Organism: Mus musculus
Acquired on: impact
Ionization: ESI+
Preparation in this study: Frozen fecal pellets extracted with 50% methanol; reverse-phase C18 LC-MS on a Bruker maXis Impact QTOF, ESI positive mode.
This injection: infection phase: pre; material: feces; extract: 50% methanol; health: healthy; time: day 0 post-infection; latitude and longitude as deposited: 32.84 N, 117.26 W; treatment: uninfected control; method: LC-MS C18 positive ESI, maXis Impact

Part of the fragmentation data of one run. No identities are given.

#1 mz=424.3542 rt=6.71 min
peak,Product m/z,Relative
1,69.0765,4
2,81.0751,3
3,83.0909,3
4,85.0336,100
5,86.0369,4
6,93.0746,3
7,95.0903,5
8,97.1062,3
9,105.0758,2
10,107.0920,2
11,109.1060,4
12,119.0908,2
13,121.1063,3
14,123.1207,4
15,133.1058,3
16,135.1207,2
17,137.1366,3
18,144.1059,20
19,145.1073,3
20,147.1202,3
21,149.1008,2
22,149.1359,3
23,151.0796,3
24,157.0536,3
25,161.1368,4
26,165.0950,3
27,175.1528,3
28,263.2392,3
29,317.1834,3
30,335.1911,14
31,336.1940,2
32,353.2022,8
33,354.2057,2
34,365.2705,2

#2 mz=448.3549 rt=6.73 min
peak,Product m/z,Relative
1,81.0762,2
2,85.0339,9
3,95.0913,3
4,121.1062,3
5,133.1046,2
6,137.1020,3
7,144.1081,3
8,165.0950,55
9,166.0971,8
10,445.3154,100
11,446.2568,2
12,446.3195,42

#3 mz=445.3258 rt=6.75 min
peak,Product m/z,Relative
1,81.0746,4
2,85.0345,11
3,93.0751,6
4,95.0908,9
5,107.0902,5
6,109.1052,8
7,119.0897,5
8,121.1057,4
9,123.1207,6
10,131.0908,4
11,133.1051,10
12,135.1221,6
13,137.1011,7
14,145.1039,6
15,147.1210,8
16,149.0993,4
17,149.1371,6
18,151.0807,11
19,157.1060,7
20,159.1203,11
21,161.1375,5
22,165.0950,100
23,166.0986,12
24,173.1342,10
25,175.1518,5
26,189.1303,7
27,191.1089,6
28,199.1521,4
29,201.1312,4
30,227.1825,5
31,253.1964,4
32,255.2127,5
33,425.3420,20
34,426.3422,5
35,443.3126,4
36,443.3551,5

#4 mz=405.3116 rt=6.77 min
peak,Product m/z,Relative
1,95.0903,9
2,105.0751,11
3,107.0898,9
4,109.1049,9
5,119.0898,11
6,121.1050,8
7,131.0899,6
8,133.1049,12
9,135.1203,7
10,145.1051,59
11,146.1079,8
12,147.1205,18
13,149.1371,25
14,159.1203,13
15,161.1369,13
16,163.1521,7
17,173.1361,8
18,185.1365,7
19,187.1516,9
20,199.1517,28
21,201.1665,19
22,213.1671,22
23,215.1829,32
24,227.1475,10
25,227.1832,15
26,241.1983,8
27,245.1564,14
28,309.2600,100
29,310.2636,25
30,319.2435,11
31,337.2545,31
32,338.2596,6
33,355.2649,47
34,356.2686,13
35,369.2804,21
36,373.2756,7

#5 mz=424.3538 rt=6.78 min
peak,Product m/z,Relative
1,85.0339,46
2,95.0904,7
3,107.0898,7
4,109.1051,6
5,121.1047,8
6,133.1053,8
7,135.1198,7
8,144.1050,9
9,145.1046,28
10,147.1215,14
11,149.0999,8
12,149.1356,15
13,159.1191,6
14,161.1372,11
15,165.0939,5
16,173.1350,5
17,175.1510,7
18,199.1527,13
19,201.1672,15
20,213.1683,10
21,215.1827,13
22,225.1695,8
23,227.1830,7
24,245.1574,7
25,259.1715,7
26,309.2601,100
27,310.2641,17
28,319.2444,7
29,335.1933,8
30,337.2538,29
31,353.2009,9
32,355.2674,56
33,356.2701,17
34,369.2815,29
35,370.2838,5
36,373.2780,17

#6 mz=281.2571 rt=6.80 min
peak,Product m/z,Relative
1,67.0607,22
2,69.0760,22
3,79.0601,25
4,81.0756,62
5,83.0909,40
6,91.0600,35
7,93.0749,37
8,95.0902,100
9,97.0675,9
10,97.1063,37
11,105.0739,30
12,107.0894,48
13,109.0694,14
14,109.1061,56
15,111.0856,12
16,119.0908,31
17,121.1047,51
18,123.1210,21
19,125.0991,8
20,133.1046,47
21,135.1212,34
22,137.0998,9
23,137.1356,10
24,139.1166,13
25,147.1213,32
26,149.1376,26
27,151.1157,17
28,161.1360,34
29,163.1509,17
30,175.1518,12
31,184.0855,10
32,222.1278,15
33,231.1369,8
34,240.1422,11
35,245.2291,15
36,263.2391,11

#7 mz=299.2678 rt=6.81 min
peak,Product m/z,Relative
1,67.0603,17
2,69.0754,25
3,79.0600,22
4,81.0756,73
5,83.0908,44
6,91.0593,22
7,93.0750,43
8,95.0902,100
9,96.0934,10
10,97.0695,16
11,97.1061,51
12,105.0745,27
13,107.0901,44
14,109.1057,62
15,111.0834,11
16,111.1202,12
17,119.0897,41
18,121.1057,57
19,123.1214,25
20,133.1055,47
21,135.1208,44
22,137.1007,9
23,137.1378,12
24,139.1159,10
25,147.1205,50
26,149.1361,33
27,151.1167,10
28,151.1522,10
29,153.1327,9
30,161.1364,32
31,163.1517,25
32,165.1302,11
33,175.1516,19
34,189.1666,13
35,245.2302,13
36,263.2384,16

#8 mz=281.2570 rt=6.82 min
peak,Product m/z,Relative
1,67.0605,14
2,69.0757,22
3,79.0597,18
4,81.0755,67
5,83.0555,7
6,83.0910,44
7,91.0599,28
8,93.0753,44
9,95.0904,100
10,97.0692,11
11,97.1063,30
12,105.0738,35
13,107.0901,43
14,109.1058,63
15,111.0865,12
16,111.1225,16
17,119.0899,47
18,121.1049,41
19,123.1209,24
20,125.0988,7
21,133.1052,53
22,135.1213,34
23,136.1231,8
24,137.1008,13
25,137.1372,15
26,147.1206,49
27,149.1372,21
28,151.1145,8
29,151.1508,8
30,161.1371,22
31,163.1516,13
32,165.1304,7
33,175.1514,13
34,189.1655,8
35,245.2283,9
36,263.2399,10

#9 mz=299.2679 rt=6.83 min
peak,Product m/z,Relative
1,67.0600,14
2,69.0757,16
3,79.0597,19
4,81.0752,59
5,83.0905,45
6,91.0598,16
7,93.0748,44
8,95.0904,100
9,96.0948,9
10,97.0695,17
11,97.1060,47
12,105.0744,30
13,107.0897,43
14,109.1059,66
15,110.1090,8
16,111.0849,14
17,111.1207,11
18,119.0900,32
19,121.1056,55
20,123.0849,9
21,123.1215,24
22,133.1055,51
23,135.1210,46
24,137.1002,10
25,137.1357,15
26,139.1161,10
27,147.1209,41
28,149.1366,31
29,151.1167,10
30,161.1365,28
31,163.1518,20
32,175.1514,17
33,179.1460,8
34,189.1676,10
35,245.2289,12
36,263.2391,10

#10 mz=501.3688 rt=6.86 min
peak,Product m/z,Relative
1,104.1125,11
2,131.0738,8
3,187.0391,7
4,337.2732,15
5,338.2736,5
6,443.2580,11
7,445.2690,15
8,469.3667,7
9,498.3336,7
10,498.3705,12
11,499.3752,100

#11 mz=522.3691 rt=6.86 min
peak,Product m/z,Relative
1,86.1016,4
2,104.1115,22
3,125.0040,5
4,184.0770,100
5,185.0798,7
6,258.1135,3
7,339.2933,5
8,504.3422,3

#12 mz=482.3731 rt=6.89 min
peak,Product m/z,Relative
1,81.0761,4
2,86.1018,15
3,95.0907,5
4,98.9897,3
5,104.1118,85
6,105.1144,6
7,109.1057,7
8,123.1203,5
9,125.0041,33
10,137.1365,6
11,139.0804,3
12,147.1199,3
13,149.0998,5
14,149.1374,3
15,165.0951,59
16,166.0638,3
17,166.0984,10
18,175.1163,4
19,177.0953,7
20,179.1107,3
21,181.0294,17
22,184.0771,100
23,185.0805,5
24,187.1146,3
25,191.1108,8
26,203.1089,7
27,205.1249,15
28,206.1283,4
29,217.1244,4
30,219.1412,7
31,231.1411,10
32,240.1022,17
33,313.2744,4
34,425.3443,10
35,426.3467,5
36,480.3467,51

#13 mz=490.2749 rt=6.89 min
peak,Product m/z,Relative
1,81.0766,10
2,91.0593,14
3,105.0734,13
4,107.0904,12
5,117.0750,17
6,118.0380,13
7,119.0889,14
8,122.0314,100
9,129.0747,16
10,130.0529,23
11,131.0910,25
12,133.1050,18
13,135.1204,8
14,143.0896,15
15,145.1048,15
16,149.1004,10
17,157.1056,15
18,159.1219,13
19,161.1383,10
20,164.0419,32
21,165.0955,50
22,169.1051,8
23,173.1375,10
24,175.1513,9
25,177.0942,8
26,183.1227,9
27,185.1410,9
28,197.1369,10
29,201.1666,8
30,203.1116,13
31,205.1279,10
32,213.1676,9
33,419.1788,8
34,453.2958,11
35,487.3390,17
36,488.3407,10

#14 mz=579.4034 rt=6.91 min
peak,Product m/z,Relative
1,95.0904,6
2,109.1054,8
3,121.1049,6
4,123.1215,6
5,133.1046,6
6,135.1203,9
7,141.0222,45
8,147.1211,11
9,149.1372,9
10,159.0327,10
11,159.1210,6
12,161.1364,11
13,163.1525,5
14,175.1518,8
15,179.1830,9
16,187.1516,12
17,201.1684,10
18,203.1818,7
19,205.1625,9
20,205.1984,7
21,215.1831,6
22,227.1828,6
23,241.1979,23
24,255.2132,21
25,257.2285,9
26,259.2074,15
27,273.2247,8
28,283.2435,9
29,301.2536,6
30,367.3384,100
31,368.3416,35
32,369.3487,8
33,385.3491,51
34,386.3517,17
35,577.3593,14
36,577.8580,8

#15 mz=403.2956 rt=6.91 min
peak,Product m/z,Relative
1,85.0343,40
2,95.0913,14
3,105.0740,15
4,109.1057,15
5,119.0888,20
6,121.1057,13
7,131.0882,16
8,133.1055,18
9,145.1052,46
10,147.1207,76
11,157.1061,10
12,159.1210,23
13,161.1372,24
14,171.1200,10
15,173.1339,12
16,187.1499,13
17,197.1361,10
18,199.1509,32
19,201.1661,15
20,211.1523,14
21,213.1672,43
22,215.1814,20
23,229.1593,11
24,239.1847,12
25,307.2422,21
26,309.2620,27
27,325.2549,100
28,326.2574,23
29,335.2411,30
30,337.2526,11
31,353.2496,22
32,355.2634,15
33,371.2583,27
34,400.3444,24
35,401.2795,10
36,401.3463,16

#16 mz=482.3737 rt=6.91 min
peak,Product m/z,Relative
1,81.0763,7
2,86.1017,15
3,95.0909,8
4,104.1118,94
5,105.1146,5
6,109.1050,9
7,123.1221,9
8,125.0040,41
9,137.1004,3
10,137.1371,9
11,149.1004,9
12,165.0945,90
13,166.0706,5
14,166.0979,18
15,177.0959,9
16,181.0293,15
17,184.0772,100
18,185.0814,6
19,185.1345,3
20,189.1315,5
21,191.1103,13
22,192.1141,3
23,203.1107,15
24,203.1460,6
25,205.1255,21
26,217.1269,7
27,219.1403,5
28,231.1406,15
29,232.1445,5
30,240.1018,21
31,245.1599,4
32,313.2754,5
33,355.2169,5
34,425.3432,14
35,426.3531,7
36,480.3473,55

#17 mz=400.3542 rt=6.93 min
peak,Product m/z,Relative
1,83.0930,5
2,85.0335,100
3,86.0384,5
4,91.0596,3
5,95.0912,6
6,107.0901,6
7,109.1081,4
8,119.0894,8
9,121.1044,4
10,123.1238,4
11,131.0876,5
12,133.1053,8
13,144.1048,12
14,145.1064,11
15,147.1210,12
16,149.0999,3
17,159.1208,9
18,161.1374,9
19,163.1500,3
20,165.1316,4
21,199.0760,7
22,199.1536,5
23,211.1564,4
24,213.1662,4
25,239.1798,5
26,239.2380,8
27,264.2731,4
28,283.2632,6
29,307.2429,5
30,325.2534,17
31,335.2444,6
32,341.2698,18
33,342.2768,5
34,353.2489,8
35,369.1951,4
36,371.2654,5

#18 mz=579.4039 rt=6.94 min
peak,Product m/z,Relative
1,95.0899,5
2,123.1205,7
3,133.1049,5
4,135.1213,10
5,137.1374,6
6,141.0220,48
7,147.1217,11
8,149.1373,7
9,159.0335,10
10,159.1220,6
11,161.1364,11
12,163.1521,7
13,179.1815,7
14,187.1521,10
15,189.1684,6
16,201.1681,7
17,203.1810,6
18,205.1629,8
19,205.2005,7
20,215.1837,8
21,227.1817,7
22,233.1934,6
23,241.1987,24
24,255.2129,16
25,257.2269,9
26,259.2071,12
27,259.2479,6
28,273.2231,7
29,283.2465,5
30,301.2544,8
31,367.3385,100
32,368.3430,36
33,385.3493,57
34,386.3521,21
35,577.3613,16
36,577.8582,7

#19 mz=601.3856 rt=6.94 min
peak,Product m/z,Relative
1,81.0748,2
2,109.1037,3
3,135.1213,3
4,147.1238,2
5,149.1375,2
6,157.0123,4
7,159.0294,2
8,161.1341,3
9,163.0032,8
10,163.1544,4
11,165.0949,29
12,166.0950,2
13,175.1457,2
14,181.0167,5
15,185.1314,2
16,199.0249,91
17,200.0289,10
18,205.1239,3
19,217.0348,32
20,218.0358,3
21,221.1565,5
22,245.2324,3
23,313.1601,3
24,313.2203,2
25,341.1270,3
26,367.3355,3
27,369.3517,6
28,387.3615,2
29,425.3405,100
30,426.3446,42
31,427.3462,3
32,467.3520,5
33,521.2524,2
34,563.3524,2
35,599.3693,10
36,599.8762,8

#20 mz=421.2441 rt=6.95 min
peak,Product m/z,Relative
1,85.0348,13
2,95.0909,16
3,107.0900,8
4,109.1068,11
5,119.0895,14
6,121.1048,17
7,131.0902,12
8,133.1053,16
9,135.0826,10
10,141.0937,9
11,145.1068,22
12,146.9852,65
13,147.1207,22
14,149.0992,11
15,149.1372,12
16,161.1407,10
17,165.0969,18
18,191.1124,14
19,199.1530,8
20,201.1698,10
21,203.0472,8
22,213.1684,7
23,221.0583,37
24,307.2436,8
25,321.1461,100
26,325.2549,28
27,326.2563,8
28,335.2384,12
29,337.2072,12
30,351.1866,18
31,355.2188,16
32,355.2644,7
33,369.1947,12
34,371.2587,14
35,419.1805,31

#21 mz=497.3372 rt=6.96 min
peak,Product m/z,Relative
1,184.0787,8
2,495.3100,100

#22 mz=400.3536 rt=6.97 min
peak,Product m/z,Relative
1,67.0604,7
2,85.0343,100
3,95.0882,6
4,107.0894,6
5,109.1068,6
6,119.0901,6
7,121.1045,7
8,123.1211,5
9,133.1044,12
10,135.1208,10
11,144.1089,14
12,145.1059,10
13,147.1226,9
14,159.1203,12
15,161.0960,4
16,161.1381,16
17,163.1496,5
18,173.1392,4
19,175.1547,6
20,213.1704,7
21,215.1820,6
22,239.2423,5
23,283.2657,8
24,325.2536,20
25,335.2425,7
26,341.2713,20
27,342.2732,5
28,353.2463,4

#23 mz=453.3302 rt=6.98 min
peak,Product m/z,Relative
1,95.0880,15
2,107.0887,35
3,109.1105,19
4,115.0401,21
5,133.1052,15
6,135.0830,17
7,135.1211,31
8,137.0635,58
9,147.1190,26
10,149.0991,18
11,151.0797,20
12,159.1187,14
13,161.1000,14
14,161.1358,17
15,165.0947,100
16,173.1382,14
17,177.0966,47
18,179.1467,18
19,189.1704,16
20,191.1106,37
21,235.1404,14
22,357.2812,18
23,451.3519,13

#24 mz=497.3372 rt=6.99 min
peak,Product m/z,Relative
1,184.0768,14
2,495.3102,100

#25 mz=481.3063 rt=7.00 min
peak,Product m/z,Relative
1,81.0768,7
2,86.1009,8
3,95.0911,6
4,104.1114,64
5,109.1059,11
6,123.1211,12
7,125.0046,27
8,133.1074,5
9,137.1364,10
10,149.1024,7
11,149.1376,6
12,159.1202,5
13,163.1162,9
14,165.0954,100
15,166.0978,11
16,177.0945,12
17,181.0282,10
18,184.0768,48
19,185.1401,5
20,187.0422,28
21,188.0439,7
22,189.0942,5
23,191.1099,13
24,203.1095,9
25,203.1488,7
26,205.1248,21
27,217.1270,10
28,219.1439,9
29,224.0934,16
30,231.1407,15
31,240.1051,8
32,313.2715,5
33,317.2465,64
34,318.2500,11
35,425.3462,19
36,426.3450,5

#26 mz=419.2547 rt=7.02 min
peak,Product m/z,Relative
1,81.0758,8
2,95.0929,10
3,105.0744,9
4,107.0903,13
5,109.1048,11
6,121.1037,6
7,123.1198,13
8,133.1045,9
9,135.1201,6
10,147.1212,5
11,151.0804,14
12,151.1154,14
13,154.0659,8
14,161.1370,11
15,165.0945,9
16,169.0902,6
17,173.1004,7
18,175.1134,6
19,175.1507,7
20,177.0957,8
21,181.0894,7
22,182.0614,6
23,191.0748,9
24,195.1063,10
25,197.0844,100
26,198.0875,6
27,203.1123,6
28,208.0743,7
29,213.0938,8
30,219.1049,9
31,221.1220,7
32,231.1037,24
33,233.1186,7
34,235.0999,9
35,321.1471,9
36,399.3276,11

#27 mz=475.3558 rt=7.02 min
peak,Product m/z,Relative
1,81.0749,6
2,95.0913,11
3,107.0898,7
4,109.1058,8
5,121.1053,9
6,123.1207,4
7,133.1040,7
8,135.1215,13
9,137.1015,8
10,137.1363,5
11,139.0776,4
12,147.1215,8
13,149.1017,7
14,149.1371,5
15,151.0796,5
16,153.1319,4
17,159.1195,5
18,165.0950,100
19,166.0975,13
20,173.1369,4
21,175.1165,4
22,175.1532,5
23,177.0959,6
24,179.1096,5
25,189.0947,6
26,189.1323,4
27,191.1099,7
28,203.1098,13
29,203.1839,4
30,204.1122,4
31,205.1249,21
32,217.1286,7
33,219.1408,5
34,231.1404,16
35,439.3204,5
36,473.3112,4

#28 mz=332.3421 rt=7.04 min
peak,Product m/z,Relative
1,91.0592,78
2,92.0626,5
3,240.2712,100
4,241.2753,13
5,242.2789,2

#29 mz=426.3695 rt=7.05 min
peak,Product m/z,Relative
1,85.0342,100
2,86.0371,9
3,107.0867,5
4,109.1081,6
5,119.0896,3
6,121.1056,11
7,123.1227,4
8,133.1039,4
9,135.0867,3
10,135.1216,6
11,137.1368,5
12,144.1053,20
13,145.1062,6
14,147.1178,3
15,149.1359,4
16,151.0835,5
17,159.1210,3
18,161.1371,4
19,163.1519,3
20,165.0956,8
21,171.1182,4
22,173.1364,4
23,175.1541,3
24,185.1350,3
25,191.1062,3
26,201.1680,3
27,213.1649,4
28,247.2488,6
29,255.2165,3
30,265.2582,10
31,311.2289,4
32,337.2123,4
33,355.2209,4
34,367.2844,16
35,368.2882,6
36,371.3017,5

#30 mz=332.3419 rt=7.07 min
peak,Product m/z,Relative
1,91.0592,81
2,92.0628,7
3,240.2714,100
4,241.2748,12
5,242.2768,2

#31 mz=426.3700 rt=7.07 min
peak,Product m/z,Relative
1,81.0775,3
2,83.0925,3
3,85.0074,3
4,85.0339,100
5,86.0358,3
6,93.0773,3
7,95.0901,5
8,107.0926,4
9,109.1051,5
10,121.1059,7
11,123.1214,3
12,133.1065,5
13,135.1205,6
14,144.1068,19
15,145.1077,5
16,149.1372,6
17,151.0792,7
18,159.1201,3
19,161.1380,5
20,165.0947,6
21,166.0983,3
22,175.1530,3
23,187.1523,3
24,189.1684,2
25,191.1137,3
26,215.1831,3
27,229.1974,2
28,255.1615,3
29,265.2542,6
30,283.1978,4
31,297.2075,4
32,311.2279,2
33,367.2887,13
34,368.2866,5
35,371.2973,13
36,372.2935,4

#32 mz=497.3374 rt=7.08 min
peak,Product m/z,Relative
1,89.0654,12
2,104.1108,5
3,109.1056,4
4,121.1054,4
5,133.0901,17
6,135.1203,6
7,147.1198,3
8,149.1014,4
9,151.0813,4
10,155.1812,8
11,161.0095,6
12,165.0946,34
13,166.0996,8
14,177.1142,9
15,184.0764,23
16,185.0780,4
17,191.1096,4
18,203.1070,4
19,205.1257,9
20,217.1299,4
21,221.1579,3
22,327.2028,5
23,355.1909,5
24,381.3297,4
25,395.2563,3
26,433.2645,6
27,441.3397,8
28,442.3424,6
29,451.2728,9
30,460.8099,3
31,479.3142,4
32,481.3646,7
33,494.2989,7
34,494.8567,3
35,495.3098,100
36,495.3999,4

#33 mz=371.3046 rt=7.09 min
peak,Product m/z,Relative
1,81.0756,44
2,93.0740,48
3,95.0917,47
4,105.0741,44
5,107.0890,66
6,109.1054,50
7,119.0897,45
8,121.1055,31
9,123.1226,23
10,131.0884,28
11,133.1060,70
12,135.1204,100
13,137.1002,23
14,145.1049,28
15,147.1206,62
16,149.1371,68
17,159.1218,32
18,161.1367,55
19,163.1532,35
20,173.1365,34
21,175.1516,58
22,177.1305,39
23,185.1327,33
24,187.1511,30
25,189.1686,28
26,201.1674,59
27,203.1476,25
28,211.1511,28
29,215.1829,58
30,229.1976,34
31,243.2133,43
32,261.1862,37
33,275.2051,32
34,289.2186,27
35,321.2586,26
36,339.2766,38

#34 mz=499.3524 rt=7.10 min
peak,Product m/z,Relative
1,89.0642,4
2,133.0904,5
3,184.0767,3
4,415.2558,3
5,433.2648,6
6,451.2725,9
7,460.3008,2
8,496.3108,8
9,496.8165,4
10,497.3241,100

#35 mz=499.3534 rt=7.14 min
peak,Product m/z,Relative
1,89.0640,3
2,95.0875,3
3,124.0445,5
4,131.0748,3
5,133.0886,3
6,184.0783,6
7,433.2634,7
8,451.2740,12
9,452.2808,2
10,460.3062,4
11,467.2926,6
12,496.3135,14
13,496.8159,11
14,497.3241,100

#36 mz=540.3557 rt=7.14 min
peak,Product m/z,Relative
1,89.0637,38
2,117.0953,100
3,131.0736,41
4,133.0921,54
5,147.1232,36
6,155.1819,50
7,175.1377,72
8,255.1600,34
9,303.1436,52
10,313.2037,61
11,349.2229,38
12,353.1953,35
13,419.2282,54
14,477.2660,47
15,504.3340,72
16,504.8301,74
17,511.3342,53
18,511.8375,46
19,535.3098,62
20,538.3149,37
21,538.3491,42

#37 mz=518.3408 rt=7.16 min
peak,Product m/z,Relative
1,103.0453,49
2,117.0928,58
3,157.1220,33
4,175.1375,44
5,184.0777,69
6,204.1082,47
7,313.2050,33
8,323.2544,34
9,357.1917,52
10,429.2840,37
11,433.2467,78
12,471.2783,34
13,489.3274,47
14,489.8275,67
15,491.2908,66
16,515.2767,67
17,515.3347,96
18,515.3689,100
19,516.2729,56
20,516.3370,79

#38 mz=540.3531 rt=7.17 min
peak,Product m/z,Relative
1,89.0660,34
2,117.0954,100
3,175.1332,37
4,303.1479,60
5,419.2217,45
6,477.2742,57
7,497.3637,34
8,499.3872,33
9,507.5032,34
10,511.3372,49
11,523.3953,56
12,535.3214,32

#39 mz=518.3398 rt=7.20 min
peak,Product m/z,Relative
1,93.0751,26
2,151.0792,27
3,165.0956,29
4,175.1377,32
5,184.0793,47
6,251.0323,34
7,421.3048,34
8,489.2916,29
9,489.8258,28
10,491.2874,29
11,499.3457,26
12,515.2668,42
13,515.3306,100
14,515.3728,83
15,516.2528,32
16,516.3401,45

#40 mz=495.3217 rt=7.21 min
peak,Product m/z,Relative
1,86.1008,36
2,98.9902,23
3,109.1070,26
4,116.0751,100
5,122.0322,49
6,155.0128,52
7,165.0966,31
8,184.0778,64
9,467.8051,22
10,477.3042,31
11,493.2319,21
12,493.2923,71
